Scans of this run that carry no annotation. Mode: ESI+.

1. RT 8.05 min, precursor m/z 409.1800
409.1761 [100]
254.0601 [55]
212.0137 [30]
214.0109 [28]
169.9684 [27]
256.0623 [21]
236.0518 [19]
153.9555 [15]
194.0060 [15]
179.9632 [13]
274.9884 [11]
390.0232 [11]
270.9671 [11]
371.1824 [11]

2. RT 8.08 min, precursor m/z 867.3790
453.1632 [100]
454.1701 [26]
716.1779 [20]
777.0428 [18]
209.0795 [17]
751.4330 [17]
502.8566 [17]
730.9045 [17]
393.8766 [16]
438.1882 [15]
732.8858 [15]
563.3397 [14]
423.9580 [13]
670.8751 [13]

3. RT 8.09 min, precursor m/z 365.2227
365.2202 [100]
191.9492 [14]
274.9686 [12]
198.9127 [11]
295.8920 [11]
101.9505 [10]
131.0858 [10]
215.9025 [10]
210.9223 [10]
305.0612 [10]
272.0787 [9]
322.9426 [8]
341.2598 [8]
189.0458 [8]

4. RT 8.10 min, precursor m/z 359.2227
225.1047 [100]
313.2141 [92]
335.8403 [88]
229.1597 [87]
258.9365 [85]
190.8479 [84]
295.9981 [84]
233.1234 [82]
166.9803 [79]
315.0730 [79]
343.2501 [79]
208.9672 [76]
201.0911 [75]
312.9781 [75]

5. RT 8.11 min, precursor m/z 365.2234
365.2184 [100]
342.0839 [14]
109.1030 [12]
157.0540 [12]
196.9333 [11]
140.1418 [10]
265.1056 [10]
145.0132 [10]
324.0130 [10]
327.9655 [10]
199.0700 [9]
325.2070 [9]
278.9929 [9]
329.1379 [9]

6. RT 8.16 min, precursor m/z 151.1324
135.1040 [100]
134.0964 [63]
151.1304 [40]
136.1077 [13]
120.0826 [10]
121.0801 [6]
91.0528 [6]
107.0770 [6]
109.0904 [4]
132.0011 [4]
110.0132 [4]
137.0817 [4]
149.1232 [3]
139.0624 [3]

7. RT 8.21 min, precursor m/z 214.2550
166.9862 [100]
214.2526 [68]
167.9864 [26]
165.9777 [22]
212.1418 [19]
198.9621 [18]
139.9778 [17]
119.0680 [16]
161.0243 [14]
174.1282 [13]
108.0041 [13]
200.0933 [12]
124.0131 [12]
140.9155 [12]

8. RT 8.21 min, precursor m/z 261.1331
261.1301 [100]
221.1508 [18]
112.9973 [17]
259.2760 [16]
222.1938 [14]
109.0967 [12]
240.1090 [12]
240.9270 [11]
144.0919 [11]
179.0835 [11]
203.1342 [11]
201.1249 [10]
245.9167 [10]
258.2676 [10]

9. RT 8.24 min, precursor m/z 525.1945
274.0895 [100]
275.0917 [29]
139.1369 [21]
140.1432 [18]
428.0573 [14]
291.8967 [13]
276.0788 [12]
474.0671 [12]
292.8530 [12]
486.9757 [11]
365.0652 [11]
220.9112 [11]
172.1122 [10]
363.1551 [10]

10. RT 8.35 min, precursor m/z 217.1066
217.1051 [100]
105.0327 [22]
197.0085 [18]
160.9907 [12]
186.0478 [10]
195.0469 [10]
147.9855 [10]
215.0231 [9]
202.0150 [8]
161.0672 [8]
179.9635 [8]
179.9982 [8]
209.0912 [7]
153.0296 [7]

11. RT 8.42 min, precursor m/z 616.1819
616.1751 [100]
557.1626 [41]
337.1070 [20]
558.1796 [17]
561.4376 [16]
381.8636 [15]
382.9416 [14]
393.1698 [14]
417.1382 [14]
541.1759 [13]
566.1252 [13]
566.9826 [13]
513.5475 [13]
543.5082 [13]

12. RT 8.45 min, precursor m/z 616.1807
616.1744 [100]
557.1622 [53]
558.1677 [22]
550.5834 [15]
165.1338 [15]
480.8903 [14]
555.4741 [14]
409.1129 [13]
377.9109 [12]
539.9923 [12]
386.1730 [11]
322.2670 [11]
414.1439 [11]
365.2258 [11]

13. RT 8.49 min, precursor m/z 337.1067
337.1058 [100]
256.0050 [17]
204.9618 [15]
194.0005 [14]
245.1215 [14]
317.9550 [14]
156.1449 [14]
175.1425 [13]
190.9551 [13]
290.1720 [13]
165.9481 [13]
141.9617 [13]
292.9075 [12]
321.1461 [12]

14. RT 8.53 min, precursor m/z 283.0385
283.0356 [100]
117.0578 [79]
250.0546 [35]
251.0580 [17]
165.9789 [9]
148.0188 [7]
166.9855 [7]
116.0471 [6]
168.0183 [5]
192.9569 [5]
264.2699 [5]
149.9531 [4]
251.1689 [4]
157.0639 [4]

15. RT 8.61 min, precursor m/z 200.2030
200.2002 [100]
176.9805 [31]
128.9510 [19]
135.9540 [17]
168.0751 [15]
138.9733 [14]
102.0933 [14]
177.1076 [14]
144.0800 [13]
174.9708 [13]
185.1044 [12]
115.9657 [12]
132.1086 [11]
158.9642 [11]

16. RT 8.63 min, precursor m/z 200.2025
200.2003 [100]
165.0776 [26]
141.9356 [19]
159.0831 [17]
186.0899 [16]
156.0802 [15]
156.1324 [15]
159.1183 [15]
168.0828 [14]
160.9865 [13]
130.1192 [13]
102.0933 [13]
174.9845 [12]
179.0223 [12]

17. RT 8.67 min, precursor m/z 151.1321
135.1044 [100]
134.0958 [38]
151.1299 [20]
136.1069 [17]
120.0808 [4]
148.1116 [3]
93.0553 [2]
117.0630 [2]
110.0105 [2]
121.0821 [2]
138.0890 [2]
109.0822 [2]
137.1072 [2]
149.1171 [2]

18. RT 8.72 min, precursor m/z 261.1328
261.1319 [100]
246.0790 [9]
101.0628 [8]
222.1808 [8]
105.0686 [7]
206.9439 [6]
185.1098 [6]
244.9564 [6]
174.0643 [5]
203.1395 [5]
201.1673 [5]
223.9327 [5]
143.8793 [5]
175.1109 [4]

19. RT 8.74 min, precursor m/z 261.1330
261.1298 [100]
176.9381 [10]
226.8218 [10]
231.9883 [9]
146.9632 [9]
133.1032 [8]
84.9862 [8]
175.9151 [8]
259.2151 [8]
222.1731 [8]
232.0216 [8]
220.9644 [7]
217.0679 [7]
246.8507 [7]

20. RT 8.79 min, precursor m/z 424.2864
252.2644 [100]
236.1583 [58]
406.2670 [56]
381.2416 [52]
384.2474 [46]
277.2238 [45]
319.1272 [44]
303.9326 [41]
279.8744 [39]
307.9950 [39]
331.2171 [39]
409.2900 [36]
162.9544 [35]
253.2784 [35]

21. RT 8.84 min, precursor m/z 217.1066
217.1052 [100]
174.9925 [12]
195.0220 [10]
116.0643 [8]
147.0526 [8]
189.1499 [8]
187.1026 [7]
167.0061 [7]
207.1158 [7]
215.0992 [7]
97.9968 [5]
135.1176 [4]
188.0239 [4]

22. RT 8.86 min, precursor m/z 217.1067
217.1047 [100]
181.1053 [16]
193.0979 [14]
139.0014 [13]
107.0505 [13]
184.9474 [13]
130.9970 [13]
177.1261 [12]
160.1140 [12]
162.9291 [12]
196.1213 [12]
139.1117 [11]
146.9922 [11]
112.9699 [10]

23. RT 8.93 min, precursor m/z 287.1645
287.1615 [100]
118.9269 [12]
172.9568 [12]
221.9774 [12]
105.0666 [12]
192.9653 [12]
215.0145 [12]
135.0826 [11]
210.9657 [11]
136.9334 [11]
265.9942 [11]
253.1916 [10]
184.0715 [10]
213.0812 [10]

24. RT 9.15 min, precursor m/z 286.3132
268.1471 [100]
277.1543 [96]
268.3035 [80]
136.9290 [74]
154.9392 [74]
143.9533 [68]
178.9344 [59]
130.9992 [57]
211.1449 [57]
169.1086 [56]
125.0057 [55]
159.1207 [52]
174.9397 [50]
147.1056 [49]

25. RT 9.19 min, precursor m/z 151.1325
135.1047 [100]
151.1312 [34]
134.0967 [34]
136.1072 [20]
120.0800 [7]
121.0831 [4]
132.0080 [4]
106.0686 [3]
94.0807 [3]
139.0578 [2]
118.0647 [2]
137.1144 [2]
149.1127 [2]
128.0210 [2]

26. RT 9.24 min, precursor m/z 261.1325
261.1289 [100]
259.2822 [16]
205.1784 [11]
228.0314 [10]
258.9365 [10]
160.9839 [10]
121.0283 [9]
220.9290 [9]
110.9777 [9]
240.9548 [9]
203.1408 [9]
237.1394 [8]
201.1645 [8]
219.9332 [8]

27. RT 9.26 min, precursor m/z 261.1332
261.1319 [100]
259.2816 [25]
136.9287 [21]
247.1448 [12]
156.9367 [11]
154.9436 [10]
113.0926 [10]
221.1154 [10]
118.9199 [9]
102.9275 [9]
162.9468 [8]
243.2090 [8]
246.7601 [8]
172.9371 [8]

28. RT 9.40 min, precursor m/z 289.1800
289.1759 [100]
223.0730 [13]
243.2154 [12]
256.1198 [11]
251.1059 [11]
230.0706 [10]
185.9394 [9]
189.1609 [9]
183.0362 [9]
136.9350 [9]
180.9314 [8]
178.9452 [8]
193.9286 [8]
251.9455 [8]

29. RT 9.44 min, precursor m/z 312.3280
312.3263 [100]
193.1755 [19]
279.1825 [15]
158.0432 [14]
282.2267 [14]
249.1576 [13]
231.1405 [13]
203.9119 [12]
259.1513 [12]
249.1168 [12]
282.0930 [12]
96.9261 [12]
163.1528 [11]
275.9927 [11]

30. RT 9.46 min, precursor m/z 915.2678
294.2405 [100]
295.2466 [21]
644.0120 [17]
616.2159 [8]
849.1302 [8]
104.1040 [7]
850.8186 [7]
694.0259 [7]
607.9589 [6]
227.0289 [6]
249.2205 [6]
293.0133 [6]
452.1075 [6]
132.9839 [5]

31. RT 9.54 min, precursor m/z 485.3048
313.2747 [100]
445.2677 [96]
461.2339 [49]
365.3009 [29]
446.2713 [22]
463.2346 [21]
443.2194 [20]
136.9302 [19]
427.2583 [18]
485.3046 [17]
314.2748 [16]
210.9648 [15]
479.2442 [15]
449.2638 [14]

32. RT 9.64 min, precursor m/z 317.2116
317.2077 [100]
196.1075 [13]
298.1731 [13]
230.8894 [12]
136.0863 [12]
93.0662 [11]
159.0807 [11]
293.0951 [11]
136.9317 [10]
297.2596 [10]
278.0829 [10]
297.1876 [10]
218.0985 [9]
250.1418 [9]

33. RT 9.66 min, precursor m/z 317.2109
317.2068 [100]
136.9327 [10]
269.2990 [10]
242.9082 [9]
207.0471 [9]
294.1420 [9]
261.0192 [9]
315.2312 [9]
186.9013 [8]
311.8351 [8]
184.0705 [7]
121.0634 [7]
297.1807 [7]
115.0588 [7]

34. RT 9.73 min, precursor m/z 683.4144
683.4077 [100]
365.1305 [90]
341.2098 [77]
366.1419 [21]
124.0775 [20]
378.2827 [18]
640.3788 [16]
679.4646 [15]
680.4195 [14]
133.0826 [14]
272.9790 [14]
384.7432 [14]
514.2335 [14]
495.8789 [13]

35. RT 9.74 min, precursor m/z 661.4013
362.9119 [100]
341.2070 [48]
661.3964 [47]
364.9101 [34]
363.9172 [24]
366.1371 [16]
230.9014 [15]
598.3350 [15]
380.9212 [13]
381.9338 [13]
617.8570 [13]
152.0588 [12]
365.1349 [12]
508.2263 [11]

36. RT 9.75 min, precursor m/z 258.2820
258.2784 [100]
256.3011 [40]
203.1453 [11]
168.8940 [10]
176.9355 [10]
109.1009 [9]
215.0554 [7]
256.2408 [7]
127.9760 [6]
174.8951 [5]

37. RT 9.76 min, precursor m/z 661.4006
362.9136 [100]
661.3943 [53]
364.9111 [52]
365.1329 [26]
380.9258 [24]
341.2053 [18]
382.9246 [12]
640.9934 [11]
394.9456 [10]
185.0476 [10]
441.7658 [9]
371.1616 [9]
411.9196 [9]
419.7195 [9]

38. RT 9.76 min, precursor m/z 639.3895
639.3836 [100]
341.2071 [89]
342.2116 [26]
338.9466 [16]
343.2225 [15]
280.1310 [14]
290.1926 [14]
574.8862 [13]
418.7455 [13]
571.7650 [13]
637.0543 [13]
344.3810 [12]
438.8760 [12]
322.9870 [12]

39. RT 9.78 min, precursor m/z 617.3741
557.1578 [100]
322.9821 [96]
614.4583 [73]
558.0200 [71]
540.0411 [67]
594.4130 [66]
598.1209 [64]
127.0771 [62]
354.7284 [60]
341.2085 [58]
558.1653 [56]
589.0635 [56]
224.0699 [55]
540.0035 [55]

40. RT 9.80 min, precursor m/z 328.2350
328.2330 [100]
326.2181 [41]
121.0152 [25]
319.1949 [25]
285.2776 [23]
326.1588 [23]
215.1926 [22]
303.1803 [22]
318.6831 [22]
125.0949 [22]
286.2786 [21]
299.2497 [20]
246.9447 [20]
261.0706 [19]

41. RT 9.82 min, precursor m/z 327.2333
327.2320 [100]
325.2090 [40]
143.9487 [16]
285.2808 [13]
182.0064 [13]
184.1121 [13]
286.3151 [11]
310.3152 [11]
91.0536 [10]
144.0824 [10]
309.1909 [10]
269.2239 [10]
291.9106 [10]
156.0803 [10]

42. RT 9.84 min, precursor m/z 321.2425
321.2389 [100]
121.1028 [10]
100.9863 [10]
277.0991 [10]
287.2371 [10]
259.2378 [10]
281.2446 [10]
159.1259 [9]
84.9642 [9]
188.1549 [9]
253.8476 [9]
259.2025 [9]
203.9205 [9]
220.9676 [9]

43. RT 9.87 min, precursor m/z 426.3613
426.3564 [100]
129.1268 [5]
144.1030 [5]
257.9608 [5]
367.2836 [4]
376.2224 [4]
331.1594 [3]
179.0730 [3]
276.9424 [3]
283.1703 [3]
297.2150 [3]
334.2195 [3]
107.0835 [3]
200.9868 [3]

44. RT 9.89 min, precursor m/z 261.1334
261.1310 [100]
259.2801 [20]
259.3083 [9]
234.1091 [9]
136.9281 [7]
246.1635 [7]
162.9470 [6]
93.0681 [6]
165.1519 [6]
135.0829 [6]
198.9578 [5]
180.9528 [5]
131.0062 [5]
258.2934 [5]

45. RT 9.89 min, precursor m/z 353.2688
353.2648 [100]
335.2862 [16]
191.9714 [14]
153.0199 [12]
313.2918 [11]
277.1843 [11]
262.2490 [10]
105.0728 [10]
187.1136 [10]
112.0643 [10]
99.0636 [10]
249.2205 [9]
285.1161 [9]
331.0653 [9]

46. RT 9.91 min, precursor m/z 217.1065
217.1037 [100]
145.1043 [10]
133.9635 [10]
178.9923 [9]
188.0977 [9]
203.0651 [9]
168.1140 [8]
130.9971 [8]
145.0732 [7]
132.0813 [6]
169.0752 [6]
194.9666 [6]
111.0260 [5]
145.8509 [4]

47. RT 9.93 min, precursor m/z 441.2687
284.0855 [100]
406.1881 [97]
393.1189 [92]
368.1904 [90]
438.2427 [87]
134.0994 [85]
405.2581 [82]
353.2683 [79]
385.2042 [79]
220.9381 [75]
352.9429 [73]
321.0895 [72]
379.7823 [72]
430.2264 [72]

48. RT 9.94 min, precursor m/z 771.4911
771.4833 [100]
411.9762 [10]
126.0919 [9]
473.2272 [8]
430.5070 [8]
165.0956 [8]
353.2630 [8]
668.8099 [8]
437.1974 [7]
112.8959 [6]
434.2355 [6]
187.9557 [6]
167.0884 [6]
270.9770 [6]

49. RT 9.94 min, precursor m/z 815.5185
184.0711 [100]
815.5087 [98]
813.6864 [51]
547.3523 [14]
527.3452 [13]
744.9608 [12]
747.7500 [12]
507.7644 [11]
732.9561 [11]
124.9992 [11]
107.9647 [10]
317.1714 [10]
742.6323 [10]
616.1805 [10]

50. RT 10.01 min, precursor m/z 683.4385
683.4312 [100]
200.0990 [4]
597.3182 [4]
454.6923 [4]
172.0746 [3]
379.2936 [3]
635.0466 [3]
217.0710 [3]
141.0480 [3]
538.2829 [3]
294.9412 [3]
680.4922 [3]
171.0710 [3]
380.3486 [3]

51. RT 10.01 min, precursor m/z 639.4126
639.4067 [100]
327.2264 [15]
337.1072 [8]
637.4310 [6]
170.0963 [6]
186.0859 [5]
429.1412 [5]
400.9306 [5]
173.0812 [5]
393.0043 [5]
448.0288 [5]
563.7131 [5]
296.9372 [4]
595.6752 [4]

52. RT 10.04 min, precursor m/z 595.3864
595.3802 [100]
327.2308 [6]
509.2626 [6]
303.1526 [6]
593.3371 [4]
214.1225 [4]
491.9029 [4]
494.8602 [4]
156.0828 [4]
186.0921 [3]
243.1174 [3]
300.9390 [3]
127.0367 [3]
415.8063 [3]

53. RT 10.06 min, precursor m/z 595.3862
595.3795 [100]
509.2695 [10]
199.0925 [5]
465.2323 [4]
287.1551 [3]
240.0722 [3]
243.1295 [3]
214.1243 [3]
510.2742 [3]
451.9719 [3]
170.0896 [3]
244.1100 [3]
145.9926 [2]
171.0574 [2]

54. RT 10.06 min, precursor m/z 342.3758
342.3727 [100]
187.0727 [10]
230.2487 [8]
174.1841 [7]
263.9372 [7]
318.8821 [6]
330.2220 [6]
301.2256 [6]
279.9578 [5]
331.2028 [5]
311.1993 [5]
105.0340 [5]
261.0075 [5]
301.1392 [5]

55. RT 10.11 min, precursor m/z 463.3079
186.0859 [100]
337.1605 [76]
383.6666 [66]
127.0367 [65]
201.0743 [64]
169.0131 [62]
397.9038 [61]
187.0564 [59]
377.6559 [59]
293.1734 [57]
264.2671 [52]
335.2098 [52]
348.9721 [52]
419.8744 [50]

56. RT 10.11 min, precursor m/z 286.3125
286.3118 [100]
284.3026 [23]
135.0829 [17]
226.8999 [15]
130.0635 [14]
231.0739 [14]
147.1129 [14]
115.0524 [14]
120.0560 [13]
268.2957 [12]
284.3273 [12]
204.9277 [11]
218.1631 [11]
161.1305 [11]

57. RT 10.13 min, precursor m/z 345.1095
345.1065 [100]
156.1387 [28]
343.2219 [11]
204.9192 [7]
146.0552 [6]
291.1834 [6]
287.2101 [6]
277.1080 [6]
184.0716 [6]
329.2355 [6]
147.1154 [6]
101.9506 [5]
252.9289 [5]
291.7610 [5]

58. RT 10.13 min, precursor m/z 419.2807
419.2760 [100]
360.7057 [10]
373.1560 [10]
343.2039 [8]
122.0266 [8]
131.0836 [8]
162.9393 [8]
205.0845 [8]
373.4521 [8]
417.1425 [8]
280.8776 [7]
278.1924 [7]
136.9281 [7]
374.1639 [7]

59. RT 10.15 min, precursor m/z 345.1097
345.1074 [100]
343.3706 [17]
156.1391 [12]
324.0488 [8]
157.1014 [7]
281.7989 [7]
174.0802 [7]
282.1598 [7]
118.9204 [7]
158.1433 [7]
179.1383 [7]
299.6801 [7]
314.0354 [7]
212.1584 [6]

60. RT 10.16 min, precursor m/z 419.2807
419.2773 [100]
333.1702 [12]
293.1325 [10]
391.1009 [9]
325.2285 [7]
381.2845 [7]
386.8658 [7]
323.2003 [6]
351.9638 [6]
142.0574 [6]
357.2254 [6]
387.2730 [6]
392.4836 [6]
349.1245 [6]

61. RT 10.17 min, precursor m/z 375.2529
375.2511 [100]
323.8481 [11]
292.1893 [10]
326.3377 [10]
342.1390 [10]
322.6602 [9]
311.8244 [8]
265.0084 [8]
337.2240 [8]
331.2172 [7]
243.1718 [7]
180.9607 [7]
335.1951 [7]
312.8761 [7]

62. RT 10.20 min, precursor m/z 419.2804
419.2760 [100]
293.1330 [8]
205.9488 [3]
266.2766 [3]
111.0406 [3]
388.4683 [3]
189.0458 [3]
156.0753 [3]
155.0705 [3]
347.9020 [3]
375.2038 [3]
415.9685 [2]
377.1647 [2]
373.1904 [2]

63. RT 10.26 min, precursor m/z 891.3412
622.0277 [100]
270.3137 [79]
271.3170 [24]
623.0285 [18]
622.7244 [17]
866.9802 [15]
801.0078 [14]
889.3612 [13]
789.1784 [13]
356.1843 [12]
331.9530 [12]
135.0043 [12]
146.9995 [12]
599.8744 [12]

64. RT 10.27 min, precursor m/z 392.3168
392.3140 [100]
327.2335 [25]
183.9798 [19]
226.9569 [17]
349.0078 [17]
331.1159 [17]
250.1702 [17]
149.0247 [15]
358.0007 [14]
222.1495 [13]
280.1143 [13]
236.9097 [12]
121.0459 [12]
367.9802 [12]

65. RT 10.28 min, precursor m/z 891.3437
270.3145 [100]
622.0250 [79]
623.0386 [36]
624.0231 [13]
678.3083 [13]
815.9695 [13]
698.2527 [12]
271.3159 [12]
767.9109 [12]
512.3669 [11]
357.2141 [10]
829.1831 [10]
413.7797 [10]
451.2483 [10]

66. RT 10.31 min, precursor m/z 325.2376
325.2333 [100]
262.9227 [9]
283.2673 [9]
248.1344 [9]
286.3117 [9]
247.1479 [9]
267.2680 [9]
285.9499 [8]
306.2964 [8]
281.1109 [8]
133.0848 [8]
211.9004 [8]
163.1425 [7]
276.2042 [7]

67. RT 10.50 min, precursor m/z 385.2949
385.2910 [100]
342.0286 [14]
273.2190 [11]
298.9466 [11]
356.1127 [10]
263.9047 [10]
345.2382 [10]
312.8549 [10]
125.9823 [9]
248.7430 [9]
196.0321 [8]
248.8999 [8]
315.2390 [8]
359.2291 [8]

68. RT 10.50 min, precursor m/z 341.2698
109.1050 [100]
263.1455 [94]
296.2995 [91]
240.2695 [81]
229.1115 [71]
95.0852 [67]
264.2669 [67]
240.0412 [64]
237.0964 [62]
116.9342 [60]
129.9898 [58]
135.0019 [58]
187.9037 [58]
276.9522 [58]

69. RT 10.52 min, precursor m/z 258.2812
258.2787 [100]
112.1211 [14]
236.9463 [13]
107.0835 [11]
200.1073 [11]
226.1210 [10]
130.0420 [9]
214.9298 [9]
220.9615 [9]
240.2602 [8]
210.9628 [8]
145.0994 [5]

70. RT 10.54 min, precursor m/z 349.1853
272.6995 [100]
268.1243 [93]
132.9288 [85]
265.9000 [85]
347.2452 [85]
112.9931 [81]
152.1029 [81]
151.0982 [78]
299.1118 [78]
191.0954 [73]
140.1417 [72]
296.8650 [72]
311.1991 [72]
258.9365 [67]

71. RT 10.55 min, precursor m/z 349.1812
349.1774 [100]
184.0834 [11]
335.1367 [11]
213.9535 [11]
153.0665 [10]
295.7344 [10]
326.2197 [10]
182.0627 [9]
222.9361 [9]
318.9316 [9]
347.2561 [9]
223.1293 [9]
251.1940 [9]
307.0143 [8]

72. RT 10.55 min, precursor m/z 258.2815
258.2789 [100]
157.9030 [14]
213.9797 [13]
199.9553 [12]
256.2614 [12]
165.9711 [12]
214.0903 [11]
178.9051 [11]
186.0396 [10]
226.1808 [10]
220.2195 [9]
217.0796 [9]
235.0934 [9]
188.0320 [8]

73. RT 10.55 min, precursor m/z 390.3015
390.2961 [100]
351.9076 [23]
372.7713 [22]
197.9146 [20]
312.2004 [20]
250.2612 [20]
313.1400 [18]
322.7316 [18]
220.9260 [18]
362.2567 [18]
371.2589 [18]
149.0211 [17]
121.1093 [16]
167.0317 [16]

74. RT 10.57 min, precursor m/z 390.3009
390.2984 [100]
374.1481 [13]
362.3741 [11]
370.7529 [11]
298.9534 [10]
328.1239 [10]
350.0210 [10]
381.2803 [10]
262.2551 [9]
337.0887 [9]
317.3839 [9]
366.1382 [9]
249.0820 [9]
230.9527 [9]

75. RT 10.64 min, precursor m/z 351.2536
351.2500 [100]
349.1848 [31]
123.9932 [12]
107.0855 [11]
184.0679 [10]
201.9302 [10]
120.0472 [10]
115.0566 [9]
192.9624 [9]
286.1788 [9]
228.9308 [9]
313.2125 [9]
264.2701 [8]
232.9076 [8]

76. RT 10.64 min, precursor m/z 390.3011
390.2966 [100]
290.1721 [8]
381.2921 [8]
330.9854 [8]
350.0062 [7]
256.0400 [7]
319.9810 [7]
236.9586 [6]
299.0739 [6]
364.9930 [6]
301.9547 [6]
349.1333 [6]
308.8968 [6]
333.1105 [6]

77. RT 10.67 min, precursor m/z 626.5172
327.2284 [100]
322.2714 [43]
323.2744 [28]
328.2332 [23]
324.2798 [9]
623.0281 [8]
325.2810 [7]
329.2391 [7]
190.1200 [5]
325.2160 [5]
326.2144 [5]
324.2063 [4]
325.2582 [4]
624.0403 [4]

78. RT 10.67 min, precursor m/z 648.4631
349.1765 [100]
322.2722 [35]
350.1795 [34]
323.2787 [13]
351.1843 [12]
350.2642 [9]
226.9537 [7]
327.2290 [5]
365.2859 [5]
252.2740 [4]
348.2929 [4]
264.2701 [4]
251.0808 [4]
349.3177 [4]

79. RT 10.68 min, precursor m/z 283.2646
283.2614 [100]
224.1144 [92]
157.1612 [83]
185.1314 [80]
168.1783 [77]
270.1977 [77]
137.1353 [76]
265.1962 [70]
228.0103 [69]
139.1493 [68]
237.1638 [67]
240.2790 [67]
115.9121 [65]
142.0779 [65]

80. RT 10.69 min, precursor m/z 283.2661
283.2683 [100]
261.1222 [44]
160.0889 [38]
98.9785 [34]
186.0941 [33]
269.2010 [33]
225.1645 [32]
268.2979 [32]
123.1129 [29]
236.2485 [28]
119.0854 [27]
262.3102 [27]
160.9159 [22]
267.2096 [20]

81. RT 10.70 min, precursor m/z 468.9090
468.9041 [100]
338.2356 [31]
319.2624 [30]
326.2350 [22]
356.2483 [15]
328.2674 [13]
282.2781 [11]
319.7664 [9]
308.2254 [8]
320.2660 [8]
357.2468 [8]
328.7710 [7]
339.2372 [6]
238.2545 [6]

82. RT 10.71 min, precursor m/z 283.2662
283.2647 [100]
222.1051 [23]
111.1204 [20]
140.1160 [19]
249.1137 [19]
127.8883 [18]
242.2698 [18]
239.7363 [16]
129.0681 [16]
183.1278 [13]
209.1343 [13]
241.1342 [12]
241.9756 [12]
232.0310 [11]

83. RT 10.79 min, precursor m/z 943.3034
322.2710 [100]
323.2732 [22]
644.0036 [15]
327.2305 [7]
845.8155 [6]
611.8657 [6]
641.3508 [6]
684.9794 [6]
903.0935 [6]
374.9493 [6]
324.3246 [5]
543.1555 [5]
218.0718 [5]
426.9340 [5]

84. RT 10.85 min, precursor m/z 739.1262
172.1125 [100]
401.0194 [38]
739.1229 [29]
116.0527 [25]
403.0179 [22]
322.2670 [19]
645.2729 [17]
376.3231 [16]
402.0349 [15]
476.1798 [15]
644.0045 [14]
430.9279 [14]
442.2906 [14]
438.3005 [13]

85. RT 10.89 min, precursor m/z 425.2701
425.2646 [100]
331.2208 [22]
407.3677 [18]
231.1010 [16]
364.9664 [15]
185.1287 [14]
247.0134 [14]
423.3660 [13]
356.2652 [12]
196.0739 [12]
213.8924 [12]
312.8619 [12]
184.0769 [11]
234.0906 [11]

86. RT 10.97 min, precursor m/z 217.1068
217.1044 [100]
175.9943 [12]
186.0207 [9]
151.9729 [8]
215.0904 [7]
174.9846 [7]
176.9726 [6]
184.0877 [6]
174.9609 [4]

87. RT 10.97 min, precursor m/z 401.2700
401.2657 [100]
399.3031 [26]
285.0723 [12]
344.2221 [12]
278.2853 [11]
119.9513 [11]
184.0830 [11]
313.2001 [11]
367.9965 [11]
341.2047 [11]
357.9893 [11]
336.9793 [10]
115.9571 [10]
131.9737 [10]

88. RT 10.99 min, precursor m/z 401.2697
401.2640 [100]
399.3071 [27]
172.1192 [6]
264.2658 [6]
136.9350 [6]
117.9631 [6]
193.1617 [6]
135.0066 [6]
376.9871 [5]
236.1384 [5]
399.3501 [5]
312.3132 [5]
368.0031 [5]
348.9981 [5]

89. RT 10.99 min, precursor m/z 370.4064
370.4023 [100]
327.2314 [16]
352.3876 [16]
329.1741 [14]
329.2448 [13]
367.2361 [13]
328.9991 [12]
308.9879 [11]
340.9291 [11]
209.1256 [11]
332.1633 [11]
202.2095 [10]
164.9626 [10]
328.2375 [10]

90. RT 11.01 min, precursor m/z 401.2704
401.2660 [100]
399.3104 [22]
340.9952 [13]
399.2701 [12]
349.9988 [12]
378.0078 [11]
354.1251 [11]
399.1393 [11]
384.8563 [11]
243.1780 [10]
387.7744 [10]
387.9978 [10]
172.1163 [10]
343.2259 [9]

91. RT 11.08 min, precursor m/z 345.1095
345.1050 [100]
156.1403 [37]
234.9593 [9]
324.1311 [8]
161.0622 [8]
248.0592 [8]
284.9345 [7]
286.3082 [7]
304.2623 [7]
192.9569 [7]
328.3224 [6]
342.2126 [6]
184.0661 [6]
312.2392 [5]

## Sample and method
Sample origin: Fusobacterium nucleatum
Acquired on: maXis
Material: biofilm extract
Title: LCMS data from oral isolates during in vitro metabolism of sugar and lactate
